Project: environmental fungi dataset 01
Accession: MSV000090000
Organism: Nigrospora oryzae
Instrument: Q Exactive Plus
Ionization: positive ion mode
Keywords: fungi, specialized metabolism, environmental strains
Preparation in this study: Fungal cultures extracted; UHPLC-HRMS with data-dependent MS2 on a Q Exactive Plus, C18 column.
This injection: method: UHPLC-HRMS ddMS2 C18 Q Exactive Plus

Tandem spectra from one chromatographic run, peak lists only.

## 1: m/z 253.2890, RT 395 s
Very strong, > 70 % at m/z 71.086	57.071.
Strong, 30–70 % at m/z 85.102.
Weak, ≤ 10 % at m/z 230.091	184.889	146.820	87.119	84.867.

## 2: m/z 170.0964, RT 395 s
Very strong, > 70 % at m/z 170.097.
Medium, 10–30 % at m/z 93.058	92.050.
Weak, ≤ 10 % at m/z 153.070	146.961	128.951	65.039.

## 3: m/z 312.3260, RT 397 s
Very strong, > 70 % at m/z 71.086	57.071.
Strong, 30–70 % at m/z 312.326	85.102.
Weak, ≤ 10 % at m/z 131.149	127.948	99.118	88.077	63.085.

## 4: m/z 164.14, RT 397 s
Very strong, > 70 % at m/z 164.144.
Medium, 10–30 % at m/z 131.974	113.964	72.938.
Weak, ≤ 10 % at m/z 154.990	149.120	135.104	127.980	108.958	90.948.

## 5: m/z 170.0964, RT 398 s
Very strong, > 70 % at m/z 170.096.
Medium, 10–30 % at m/z 93.058	92.050.
Weak, ≤ 10 % at m/z 153.070	146.961	128.951	66.974	65.040.

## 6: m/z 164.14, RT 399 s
Very strong, > 70 % at m/z 164.144.
Medium, 10–30 % at m/z 131.974	113.964	72.938.
Weak, ≤ 10 % at m/z 154.990	149.120	135.104	90.948	71.930	55.935.

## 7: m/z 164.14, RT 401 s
Very strong, > 70 % at m/z 164.144.
Medium, 10–30 % at m/z 131.974	113.964	72.938.
Weak, ≤ 10 % at m/z 154.990	149.120	135.104	99.949	90.948	55.935.

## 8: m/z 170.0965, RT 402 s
Very strong, > 70 % at m/z 170.097.
Medium, 10–30 % at m/z 93.058	92.050.
Weak, ≤ 10 % at m/z 153.070	152.062	146.961	128.951	65.039.

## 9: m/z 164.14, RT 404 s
Very strong, > 70 % at m/z 164.144.
Medium, 10–30 % at m/z 131.974	113.964	72.938.
Weak, ≤ 10 % at m/z 154.991	149.120	135.104	99.949	90.948	55.935.

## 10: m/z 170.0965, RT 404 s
Very strong, > 70 % at m/z 170.096.
Medium, 10–30 % at m/z 93.058	92.050.
Weak, ≤ 10 % at m/z 153.070	146.961	128.951	65.039.

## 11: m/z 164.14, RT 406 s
Very strong, > 70 % at m/z 164.144.
Medium, 10–30 % at m/z 131.974	113.964	72.938.
Weak, ≤ 10 % at m/z 154.990	149.120	135.104	108.958	90.948	55.935.

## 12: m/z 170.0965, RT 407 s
Very strong, > 70 % at m/z 170.096.
Medium, 10–30 % at m/z 93.058	92.050.
Weak, ≤ 10 % at m/z 153.070	146.961	128.951	65.039.

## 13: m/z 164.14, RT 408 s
Very strong, > 70 % at m/z 164.144.
Strong, 30–70 % at m/z 113.964.
Medium, 10–30 % at m/z 131.974	72.938.
Weak, ≤ 10 % at m/z 154.990	149.120	145.990	135.104	108.959	90.948.

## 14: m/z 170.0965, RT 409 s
Very strong, > 70 % at m/z 170.097.
Medium, 10–30 % at m/z 93.058	92.050.
Weak, ≤ 10 % at m/z 153.070	146.962	128.951	65.039.

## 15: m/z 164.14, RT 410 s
Very strong, > 70 % at m/z 164.144.
Strong, 30–70 % at m/z 113.964.
Medium, 10–30 % at m/z 131.974	90.948	72.938.
Weak, ≤ 10 % at m/z 154.990	149.120	135.104	108.958	99.948.

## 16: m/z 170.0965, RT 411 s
Very strong, > 70 % at m/z 170.097.
Medium, 10–30 % at m/z 93.058	92.050.
Weak, ≤ 10 % at m/z 153.070	146.961	128.951	65.039.

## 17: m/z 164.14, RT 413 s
Very strong, > 70 % at m/z 164.143.
Strong, 30–70 % at m/z 113.964.
Medium, 10–30 % at m/z 131.974	72.938.
Weak, ≤ 10 % at m/z 154.990	149.120	145.990	135.104	108.959	90.948.

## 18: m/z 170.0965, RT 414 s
Very strong, > 70 % at m/z 170.097.
Medium, 10–30 % at m/z 93.058	92.050.
Weak, ≤ 10 % at m/z 153.070	146.961	128.951	65.039	55.935.

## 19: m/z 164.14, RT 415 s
Very strong, > 70 % at m/z 164.144.
Strong, 30–70 % at m/z 113.964.
Medium, 10–30 % at m/z 131.974	90.948	72.938.
Weak, ≤ 10 % at m/z 154.990	149.120	135.104	99.949	55.935.

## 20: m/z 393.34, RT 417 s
Very strong, > 70 % at m/z 322.253.
Strong, 30–70 % at m/z 393.339.
Medium, 10–30 % at m/z 251.167	250.159.
Weak, ≤ 10 % at m/z 236.144	150.027.

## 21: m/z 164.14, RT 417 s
Very strong, > 70 % at m/z 164.144.
Medium, 10–30 % at m/z 131.974	113.964	90.948	72.938.
Weak, ≤ 10 % at m/z 154.991	149.120	145.990	135.104	108.959.

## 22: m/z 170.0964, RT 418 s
Very strong, > 70 % at m/z 170.097.
Medium, 10–30 % at m/z 93.058	92.050.
Weak, ≤ 10 % at m/z 153.070	152.062	146.961	128.951	65.039	55.935.

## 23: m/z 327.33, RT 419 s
Very strong, > 70 % at m/z 71.086	57.071.
Strong, 30–70 % at m/z 145.122	85.102.
Weak, ≤ 10 % at m/z 158.964	99.117	90.978	89.060	54.051.

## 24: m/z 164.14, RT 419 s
Very strong, > 70 % at m/z 164.144.
Medium, 10–30 % at m/z 131.974	113.964	72.938.
Weak, ≤ 10 % at m/z 154.990	149.120	145.990	135.104	108.958	90.948.

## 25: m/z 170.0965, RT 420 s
Very strong, > 70 % at m/z 170.097.
Medium, 10–30 % at m/z 93.058	92.050.
Weak, ≤ 10 % at m/z 153.070	146.961	128.951	65.039	55.935.

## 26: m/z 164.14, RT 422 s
Very strong, > 70 % at m/z 164.144.
Medium, 10–30 % at m/z 131.974	113.964	72.938.
Weak, ≤ 10 % at m/z 154.990	149.120	135.104	108.959	99.948	90.948.

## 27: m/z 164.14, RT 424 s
Very strong, > 70 % at m/z 164.143.
Medium, 10–30 % at m/z 131.974	113.964	72.938.
Weak, ≤ 10 % at m/z 154.990	149.120	135.104	108.959	90.948	55.935.

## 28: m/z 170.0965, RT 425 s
Very strong, > 70 % at m/z 170.096.
Medium, 10–30 % at m/z 93.058	92.050.
Weak, ≤ 10 % at m/z 153.070	146.961	128.951	65.891	65.039.

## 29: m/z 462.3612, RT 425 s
Very strong, > 70 % at m/z 445.334	143.016	55.019.
Medium, 10–30 % at m/z 413.309	193.054	175.043	115.021.
Weak, ≤ 10 % at m/z 320.376	119.017	89.006.

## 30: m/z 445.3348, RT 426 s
Very strong, > 70 % at m/z 143.016	55.019.
Strong, 30–70 % at m/z 175.043.
Medium, 10–30 % at m/z 445.335	413.309	193.053	115.022	89.006.
Weak, ≤ 10 % at m/z 119.016	57.071.

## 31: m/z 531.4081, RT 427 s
Very strong, > 70 % at m/z 531.408	105.001.
Strong, 30–70 % at m/z 57.071.
Medium, 10–30 % at m/z 97.102	85.102	77.006	73.029	71.086.
Weak, ≤ 10 % at m/z 345.210	55.019.

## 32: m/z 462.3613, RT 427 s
Very strong, > 70 % at m/z 445.335	143.016	55.019.
Medium, 10–30 % at m/z 413.308	193.053	175.042	115.022	89.006.
Weak, ≤ 10 % at m/z 119.016.

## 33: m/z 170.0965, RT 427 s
Very strong, > 70 % at m/z 170.096.
Medium, 10–30 % at m/z 93.058	92.050.
Weak, ≤ 10 % at m/z 153.070	146.961	128.951	65.039.

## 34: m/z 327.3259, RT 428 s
Very strong, > 70 % at m/z 145.122	57.071.
Strong, 30–70 % at m/z 85.102	71.086.
Medium, 10–30 % at m/z 90.977.
Weak, ≤ 10 % at m/z 225.220	158.965	103.076	69.071	57.034.

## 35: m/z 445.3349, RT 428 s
Very strong, > 70 % at m/z 143.016	55.019.
Strong, 30–70 % at m/z 175.042.
Medium, 10–30 % at m/z 445.335	413.309	193.053	115.022	89.006.
Weak, ≤ 10 % at m/z 119.016	73.029.

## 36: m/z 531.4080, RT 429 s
Very strong, > 70 % at m/z 531.409	105.001.
Strong, 30–70 % at m/z 57.071.
Medium, 10–30 % at m/z 85.102	73.029	71.086.
Weak, ≤ 10 % at m/z 291.200	77.006	58.996	55.019.

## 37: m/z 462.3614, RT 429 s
Very strong, > 70 % at m/z 445.335	143.016	55.019.
Medium, 10–30 % at m/z 413.308	193.052	175.042	115.022	89.006.

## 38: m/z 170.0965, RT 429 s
Very strong, > 70 % at m/z 170.097.
Medium, 10–30 % at m/z 93.058	92.050.
Weak, ≤ 10 % at m/z 153.070	152.062	146.961	128.951	65.039.

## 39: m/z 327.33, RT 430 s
Very strong, > 70 % at m/z 145.123.
Strong, 30–70 % at m/z 85.102	71.086	57.071.
Medium, 10–30 % at m/z 90.977.
Weak, ≤ 10 % at m/z 309.032	158.964	103.077	57.034.

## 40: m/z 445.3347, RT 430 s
Very strong, > 70 % at m/z 143.016	55.019.
Strong, 30–70 % at m/z 413.309	175.042.
Medium, 10–30 % at m/z 445.335	193.053	115.022	89.006.
Weak, ≤ 10 % at m/z 119.017	73.029.

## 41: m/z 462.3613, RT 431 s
Very strong, > 70 % at m/z 445.335	143.016	55.019.
Medium, 10–30 % at m/z 413.308	193.053	175.042	115.021	89.006.
Weak, ≤ 10 % at m/z 119.016	57.071.

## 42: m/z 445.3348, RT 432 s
Very strong, > 70 % at m/z 143.016	55.019.
Strong, 30–70 % at m/z 175.043.
Medium, 10–30 % at m/z 445.335	413.308	193.053	115.022	89.006.
Weak, ≤ 10 % at m/z 161.027	57.071.

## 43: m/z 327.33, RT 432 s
Very strong, > 70 % at m/z 145.122.
Strong, 30–70 % at m/z 85.102	71.086	57.071.
Medium, 10–30 % at m/z 90.977.
Weak, ≤ 10 % at m/z 320.014	286.195	158.964	106.899	93.870.

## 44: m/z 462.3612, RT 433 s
Very strong, > 70 % at m/z 445.335	143.016	55.019.
Medium, 10–30 % at m/z 413.308	193.053	175.042	115.022	89.006.

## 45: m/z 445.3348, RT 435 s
Very strong, > 70 % at m/z 143.016	55.019.
Strong, 30–70 % at m/z 175.042.
Medium, 10–30 % at m/z 445.334	413.308	193.053	115.022	89.006.
Weak, ≤ 10 % at m/z 119.017.

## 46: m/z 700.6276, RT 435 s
Very strong, > 70 % at m/z 683.602	143.016	55.019.
Strong, 30–70 % at m/z 115.022	89.006.
Medium, 10–30 % at m/z 413.309.
Weak, ≤ 10 % at m/z 524.671	161.027	87.027	57.071.

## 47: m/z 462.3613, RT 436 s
Very strong, > 70 % at m/z 445.335	143.016	55.019.
Medium, 10–30 % at m/z 413.310	193.053	175.043	115.022	89.006.

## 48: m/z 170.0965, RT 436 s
Very strong, > 70 % at m/z 170.097.
Medium, 10–30 % at m/z 93.058	92.050.
Weak, ≤ 10 % at m/z 153.070	146.961	128.951	65.039.

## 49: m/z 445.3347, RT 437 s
Very strong, > 70 % at m/z 143.016	55.019.
Strong, 30–70 % at m/z 175.042.
Medium, 10–30 % at m/z 445.336	413.309	193.053	115.021	89.006.
Weak, ≤ 10 % at m/z 119.016.

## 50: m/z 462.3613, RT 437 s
Very strong, > 70 % at m/z 445.335	143.016	55.019.
Medium, 10–30 % at m/z 413.309	193.053	175.042	115.021	89.006.
Weak, ≤ 10 % at m/z 87.026	66.976.

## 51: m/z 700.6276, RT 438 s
Very strong, > 70 % at m/z 683.601	143.016	55.019.
Strong, 30–70 % at m/z 89.006.
Medium, 10–30 % at m/z 115.022.
Weak, ≤ 10 % at m/z 557.503	503.544	413.308	105.001	73.029.

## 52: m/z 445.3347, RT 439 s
Very strong, > 70 % at m/z 143.016	55.019.
Medium, 10–30 % at m/z 445.335	413.309	193.053	175.043	115.022	89.006.
Weak, ≤ 10 % at m/z 161.027	91.058.

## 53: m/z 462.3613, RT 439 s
Very strong, > 70 % at m/z 445.335	143.016.
Strong, 30–70 % at m/z 55.019.
Medium, 10–30 % at m/z 413.309	193.053	175.042	115.022	89.006	65.906.
Weak, ≤ 10 % at m/z 65.902.

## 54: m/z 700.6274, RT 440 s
Very strong, > 70 % at m/z 683.599	143.016	55.019.
Strong, 30–70 % at m/z 89.006.
Medium, 10–30 % at m/z 413.310	115.021.
Weak, ≤ 10 % at m/z 683.481	149.897	119.085	76.108.

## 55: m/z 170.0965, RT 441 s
Very strong, > 70 % at m/z 170.096.
Medium, 10–30 % at m/z 93.058	92.050.
Weak, ≤ 10 % at m/z 153.070	146.961	128.951	124.087	65.039.

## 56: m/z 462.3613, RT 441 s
Very strong, > 70 % at m/z 445.335	143.016	55.019.
Medium, 10–30 % at m/z 413.309	193.054	175.043	115.022	89.006.
Weak, ≤ 10 % at m/z 462.361	442.132.

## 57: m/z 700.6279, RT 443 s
Very strong, > 70 % at m/z 683.600	143.016	55.019.
Strong, 30–70 % at m/z 89.006.
Medium, 10–30 % at m/z 115.021.
Weak, ≤ 10 % at m/z 620.587	413.311	73.029	57.071.

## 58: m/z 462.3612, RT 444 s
Very strong, > 70 % at m/z 445.335	143.016	55.019.
Medium, 10–30 % at m/z 413.307	175.043	89.006.
Weak, ≤ 10 % at m/z 393.968	193.052	115.022.

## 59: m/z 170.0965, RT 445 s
Very strong, > 70 % at m/z 170.097.
Medium, 10–30 % at m/z 93.058	92.050.
Weak, ≤ 10 % at m/z 153.070	152.062	146.962	128.951	65.039.

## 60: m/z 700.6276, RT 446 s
Very strong, > 70 % at m/z 683.602.
Strong, 30–70 % at m/z 143.016	89.006	55.019.
Medium, 10–30 % at m/z 115.022.
Weak, ≤ 10 % at m/z 683.490	413.308	155.868	73.029	57.071.

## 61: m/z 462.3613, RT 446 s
Very strong, > 70 % at m/z 445.335	143.016.
Strong, 30–70 % at m/z 55.019.
Medium, 10–30 % at m/z 413.307	175.043	115.022.
Weak, ≤ 10 % at m/z 193.053	130.921	99.994	89.006.

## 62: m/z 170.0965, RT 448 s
Very strong, > 70 % at m/z 170.097.
Medium, 10–30 % at m/z 93.058	92.050.
Weak, ≤ 10 % at m/z 153.070	152.062	146.961	128.951	65.039.

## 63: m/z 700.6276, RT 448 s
Very strong, > 70 % at m/z 683.602	143.016	55.019.
Strong, 30–70 % at m/z 89.006.
Medium, 10–30 % at m/z 413.308	115.022.
Weak, ≤ 10 % at m/z 700.623	683.716	161.027	73.029.

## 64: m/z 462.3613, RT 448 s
Very strong, > 70 % at m/z 445.335	143.016	55.019.
Medium, 10–30 % at m/z 413.309	193.053	115.022	89.006.
Weak, ≤ 10 % at m/z 179.122	175.043	158.143.

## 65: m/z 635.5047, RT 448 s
Very strong, > 70 % at m/z 635.505.
Weak, ≤ 10 % at m/z 321.763	204.099	178.070	176.074	115.942	109.104	103.896.

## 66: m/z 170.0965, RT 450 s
Very strong, > 70 % at m/z 170.096.
Medium, 10–30 % at m/z 93.058	92.050.
Weak, ≤ 10 % at m/z 153.070	146.962	128.951	65.039.

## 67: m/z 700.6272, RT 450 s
Very strong, > 70 % at m/z 683.600	143.016	55.019.
Strong, 30–70 % at m/z 89.006.
Medium, 10–30 % at m/z 413.309	115.022.
Weak, ≤ 10 % at m/z 105.001	73.029	71.086	57.071.

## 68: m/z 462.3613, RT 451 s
Very strong, > 70 % at m/z 445.335	143.016	55.019.
Medium, 10–30 % at m/z 413.308	193.053	175.043	115.021.
Weak, ≤ 10 % at m/z 235.956	89.006	52.007.

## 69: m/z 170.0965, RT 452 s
Very strong, > 70 % at m/z 170.097.
Medium, 10–30 % at m/z 93.058	92.050.
Weak, ≤ 10 % at m/z 153.070	146.961	128.951	124.087	98.072	83.061	65.039.

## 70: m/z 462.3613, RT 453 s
Very strong, > 70 % at m/z 445.335	143.016	55.019.
Medium, 10–30 % at m/z 413.308	175.043	115.021.
Weak, ≤ 10 % at m/z 388.810	123.103	111.141	89.006.

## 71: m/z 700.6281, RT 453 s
Very strong, > 70 % at m/z 683.601	143.016	55.019.
Strong, 30–70 % at m/z 89.006.
Medium, 10–30 % at m/z 413.308	115.022.
Weak, ≤ 10 % at m/z 105.001	91.058	73.029	66.973.

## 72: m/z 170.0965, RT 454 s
Very strong, > 70 % at m/z 170.096.
Medium, 10–30 % at m/z 93.058	92.050.
Weak, ≤ 10 % at m/z 153.070	146.961	128.951	124.087	98.072	65.039.

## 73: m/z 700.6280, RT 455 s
Very strong, > 70 % at m/z 683.602	55.019.
Strong, 30–70 % at m/z 143.016	89.006.
Medium, 10–30 % at m/z 413.308	115.022.
Weak, ≤ 10 % at m/z 371.104	91.058	73.029	57.071.

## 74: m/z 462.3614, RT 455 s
Very strong, > 70 % at m/z 445.335	143.016.
Strong, 30–70 % at m/z 55.019.
Medium, 10–30 % at m/z 413.309	193.053	175.043	115.022	66.975.
Weak, ≤ 10 % at m/z 89.006	66.972.

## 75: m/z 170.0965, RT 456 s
Very strong, > 70 % at m/z 170.097.
Medium, 10–30 % at m/z 93.058	92.050.
Weak, ≤ 10 % at m/z 153.070	146.961	128.951	124.087	65.040.

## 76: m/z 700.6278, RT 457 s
Very strong, > 70 % at m/z 683.601	143.016	55.019.
Strong, 30–70 % at m/z 115.021	89.006.
Medium, 10–30 % at m/z 413.310	73.029.
Weak, ≤ 10 % at m/z 321.337	105.001	57.071.

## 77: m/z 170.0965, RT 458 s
Very strong, > 70 % at m/z 170.097.
Medium, 10–30 % at m/z 93.058	92.050.
Weak, ≤ 10 % at m/z 153.070	146.962	128.951	65.039.

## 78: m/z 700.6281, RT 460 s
Very strong, > 70 % at m/z 683.600	143.016	55.019.
Strong, 30–70 % at m/z 89.006.
Medium, 10–30 % at m/z 413.308	115.022	105.001	73.029.
Weak, ≤ 10 % at m/z 85.102	71.086.

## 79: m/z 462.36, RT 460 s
Very strong, > 70 % at m/z 445.334	143.016	55.019.
Medium, 10–30 % at m/z 413.312	175.043	115.021.
Weak, ≤ 10 % at m/z 351.057	193.054	89.006	51.944.

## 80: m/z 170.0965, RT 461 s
Very strong, > 70 % at m/z 170.097.
Medium, 10–30 % at m/z 93.058	92.050.
Weak, ≤ 10 % at m/z 153.070	146.961	128.951	65.039.

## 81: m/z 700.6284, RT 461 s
Very strong, > 70 % at m/z 683.601	143.016	55.019.
Strong, 30–70 % at m/z 89.006.
Medium, 10–30 % at m/z 413.310	115.022	105.001	73.029	57.071.
Weak, ≤ 10 % at m/z 71.086.

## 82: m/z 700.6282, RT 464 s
Very strong, > 70 % at m/z 683.601.
Strong, 30–70 % at m/z 143.016	89.006	55.019.
Medium, 10–30 % at m/z 413.309	115.022	73.029.
Weak, ≤ 10 % at m/z 683.489	105.001	71.086.

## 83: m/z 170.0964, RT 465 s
Very strong, > 70 % at m/z 170.097.
Medium, 10–30 % at m/z 93.058	92.050.
Weak, ≤ 10 % at m/z 153.070	146.962	128.951	124.087	98.071	65.039	59.061.

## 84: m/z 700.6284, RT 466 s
Very strong, > 70 % at m/z 683.601	55.019.
Strong, 30–70 % at m/z 143.016	89.006.
Medium, 10–30 % at m/z 413.309	115.022	105.001.
Weak, ≤ 10 % at m/z 73.029	71.086	57.071.

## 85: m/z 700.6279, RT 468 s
Very strong, > 70 % at m/z 683.601	143.016	55.019.
Strong, 30–70 % at m/z 115.022	89.006.
Weak, ≤ 10 % at m/z 700.623	413.310	105.001	73.029	57.071.

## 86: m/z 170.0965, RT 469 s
Very strong, > 70 % at m/z 170.097.
Medium, 10–30 % at m/z 93.058	92.050.
Weak, ≤ 10 % at m/z 153.070	146.961	128.951	124.087	83.050	65.039.

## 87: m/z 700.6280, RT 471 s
Very strong, > 70 % at m/z 683.600	143.016	55.019.
Strong, 30–70 % at m/z 89.006.
Medium, 10–30 % at m/z 413.309	115.022	73.029.
Weak, ≤ 10 % at m/z 425.439	385.078	57.071.

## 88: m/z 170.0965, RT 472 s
Very strong, > 70 % at m/z 170.097.
Medium, 10–30 % at m/z 93.058	92.050.
Weak, ≤ 10 % at m/z 153.071	152.062	146.961	128.951	83.050	65.039.

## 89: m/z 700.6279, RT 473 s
Very strong, > 70 % at m/z 683.601	55.019.
Strong, 30–70 % at m/z 143.016	89.006.
Medium, 10–30 % at m/z 115.022.
Weak, ≤ 10 % at m/z 681.487	525.278	431.317	413.310	57.071.

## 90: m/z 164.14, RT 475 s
Very strong, > 70 % at m/z 164.144.
Medium, 10–30 % at m/z 131.974	113.964.
Weak, ≤ 10 % at m/z 154.990	149.120	135.104	99.949	90.948	72.938.

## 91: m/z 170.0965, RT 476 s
Very strong, > 70 % at m/z 170.096.
Medium, 10–30 % at m/z 93.058	92.050.
Weak, ≤ 10 % at m/z 153.070	146.961	128.951	65.039	55.935.

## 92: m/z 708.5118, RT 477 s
Very strong, > 70 % at m/z 708.507.
Strong, 30–70 % at m/z 551.329	495.266	327.079.
Medium, 10–30 % at m/z 663.454	57.071.
Weak, ≤ 10 % at m/z 607.390	439.202	383.139	251.047.

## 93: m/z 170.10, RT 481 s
Very strong, > 70 % at m/z 170.097.
Medium, 10–30 % at m/z 93.058	92.050.
Weak, ≤ 10 % at m/z 153.070	146.962	128.951	124.087	98.072	65.039	55.935.

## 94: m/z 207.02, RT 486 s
Very strong, > 70 % at m/z 115.964.
Strong, 30–70 % at m/z 133.975.
Medium, 10–30 % at m/z 184.002	116.972.
Weak, ≤ 10 % at m/z 165.991	156.991	129.980	98.962	84.946	74.938.

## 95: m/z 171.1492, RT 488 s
Very strong, > 70 % at m/z 171.149.
Strong, 30–70 % at m/z 89.072	72.045.
Medium, 10–30 % at m/z 83.086	55.055.
Weak, ≤ 10 % at m/z 148.027	138.043	120.033	100.113	88.953.

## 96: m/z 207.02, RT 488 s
Very strong, > 70 % at m/z 115.964.
Strong, 30–70 % at m/z 133.975.
Medium, 10–30 % at m/z 184.002	116.972.
Weak, ≤ 10 % at m/z 165.991	156.991	142.975	138.980	84.947	74.938.

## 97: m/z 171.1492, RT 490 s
Very strong, > 70 % at m/z 171.149.
Strong, 30–70 % at m/z 89.072	72.045.
Medium, 10–30 % at m/z 88.953	83.086.
Weak, ≤ 10 % at m/z 144.966	126.956	124.974	106.964	55.055.

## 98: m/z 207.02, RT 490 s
Very strong, > 70 % at m/z 115.964.
Strong, 30–70 % at m/z 133.975.
Medium, 10–30 % at m/z 184.002	116.972.
Weak, ≤ 10 % at m/z 165.991	156.991	142.975	129.980	84.946	74.938.

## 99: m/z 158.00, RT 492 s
Very strong, > 70 % at m/z 125.003.
Strong, 30–70 % at m/z 97.008.
Medium, 10–30 % at m/z 106.992	78.998.
Weak, ≤ 10 % at m/z 158.002	148.019	139.018	115.964	74.938.

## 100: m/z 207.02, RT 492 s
Very strong, > 70 % at m/z 115.964.
Strong, 30–70 % at m/z 184.002	133.975.
Medium, 10–30 % at m/z 116.972.
Weak, ≤ 10 % at m/z 207.018	165.991	156.991	143.016	129.980	74.938.

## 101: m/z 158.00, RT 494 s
Very strong, > 70 % at m/z 125.003.
Strong, 30–70 % at m/z 106.992	97.008.
Medium, 10–30 % at m/z 78.998.
Weak, ≤ 10 % at m/z 158.003	148.019	139.018.

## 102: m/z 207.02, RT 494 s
Very strong, > 70 % at m/z 115.964.
Strong, 30–70 % at m/z 184.002	133.975.
Medium, 10–30 % at m/z 165.991	116.972.
Weak, ≤ 10 % at m/z 156.991	143.016	129.980	102.957	74.938.

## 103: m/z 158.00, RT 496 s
Very strong, > 70 % at m/z 125.003.
Strong, 30–70 % at m/z 106.992	97.008.
Medium, 10–30 % at m/z 78.998.
Weak, ≤ 10 % at m/z 158.003	148.019	139.018.

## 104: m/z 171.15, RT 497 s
Very strong, > 70 % at m/z 171.149.
Strong, 30–70 % at m/z 89.072	72.045.
Medium, 10–30 % at m/z 148.019	147.965	144.966	126.956	97.008	83.086	53.940.

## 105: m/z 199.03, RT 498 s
Very strong, > 70 % at m/z 125.003.
Strong, 30–70 % at m/z 176.014	158.003	106.992	100.076	97.008.
Medium, 10–30 % at m/z 157.974	139.963	111.969	74.097.

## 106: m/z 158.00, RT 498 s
Very strong, > 70 % at m/z 125.003.
Strong, 30–70 % at m/z 106.992	97.008.
Medium, 10–30 % at m/z 78.998.
Weak, ≤ 10 % at m/z 158.003	148.019	139.018.

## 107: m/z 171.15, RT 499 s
Very strong, > 70 % at m/z 171.149.
Strong, 30–70 % at m/z 144.966	126.956	89.072	72.045.
Medium, 10–30 % at m/z 148.019	147.964	121.950	97.008	53.940.

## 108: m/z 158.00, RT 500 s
Very strong, > 70 % at m/z 125.003.
Strong, 30–70 % at m/z 106.992	97.008.
Medium, 10–30 % at m/z 78.998.
Weak, ≤ 10 % at m/z 158.003	148.019	139.018.

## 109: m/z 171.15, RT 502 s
Very strong, > 70 % at m/z 171.149.
Strong, 30–70 % at m/z 144.966	126.956	89.072	72.045.
Medium, 10–30 % at m/z 148.019	147.965	121.950	83.086	53.940.

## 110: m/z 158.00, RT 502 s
Very strong, > 70 % at m/z 125.003.
Strong, 30–70 % at m/z 106.992	97.008.
Medium, 10–30 % at m/z 78.998.
Weak, ≤ 10 % at m/z 158.003	148.019	139.018.

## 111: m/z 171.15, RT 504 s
Very strong, > 70 % at m/z 171.149.
Strong, 30–70 % at m/z 144.966	126.956	89.072	72.045.
Medium, 10–30 % at m/z 147.964	121.950	103.940	83.086	53.940.

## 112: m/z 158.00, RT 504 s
Very strong, > 70 % at m/z 125.003.
Strong, 30–70 % at m/z 97.008.
Medium, 10–30 % at m/z 106.992	78.998.
Weak, ≤ 10 % at m/z 158.003	148.018	139.018.

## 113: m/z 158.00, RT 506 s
Very strong, > 70 % at m/z 125.003.
Strong, 30–70 % at m/z 106.992	97.008.
Medium, 10–30 % at m/z 78.998.
Weak, ≤ 10 % at m/z 158.003	148.019	139.018.

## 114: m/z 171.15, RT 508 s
Very strong, > 70 % at m/z 171.149.
Strong, 30–70 % at m/z 126.956	89.072	72.045.
Medium, 10–30 % at m/z 147.965	144.966	121.950	83.086	53.940.
Weak, ≤ 10 % at m/z 103.940.

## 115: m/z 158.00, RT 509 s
Very strong, > 70 % at m/z 125.003.
Strong, 30–70 % at m/z 97.008.
Medium, 10–30 % at m/z 106.992	78.998.
Weak, ≤ 10 % at m/z 158.003	148.019	139.018.

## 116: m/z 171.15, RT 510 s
Very strong, > 70 % at m/z 171.149.
Strong, 30–70 % at m/z 126.956	89.072	72.045.
Medium, 10–30 % at m/z 147.965	144.966	88.953	83.086	55.055	53.940.

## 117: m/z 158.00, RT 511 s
Very strong, > 70 % at m/z 125.003.
Strong, 30–70 % at m/z 97.008.
Medium, 10–30 % at m/z 106.992	78.998.
Weak, ≤ 10 % at m/z 158.003	148.019	139.018.

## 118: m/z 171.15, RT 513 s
Very strong, > 70 % at m/z 171.149.
Strong, 30–70 % at m/z 89.072	72.045.
Medium, 10–30 % at m/z 144.966	126.956	121.950	83.086	55.055	53.940.
Weak, ≤ 10 % at m/z 103.940.

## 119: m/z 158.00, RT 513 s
Very strong, > 70 % at m/z 125.003.
Strong, 30–70 % at m/z 97.008.
Medium, 10–30 % at m/z 106.992	78.998.
Weak, ≤ 10 % at m/z 158.003	148.019	139.018.

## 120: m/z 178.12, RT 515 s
Very strong, > 70 % at m/z 178.123.
Strong, 30–70 % at m/z 119.049	91.055.
Medium, 10–30 % at m/z 58.066.
Weak, ≤ 10 % at m/z 136.954	108.959	90.948	88.022	72.938	55.935.

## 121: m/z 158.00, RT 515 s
Very strong, > 70 % at m/z 125.003.
Strong, 30–70 % at m/z 97.008.
Medium, 10–30 % at m/z 106.992	78.998.
Weak, ≤ 10 % at m/z 158.003	148.019	139.018.
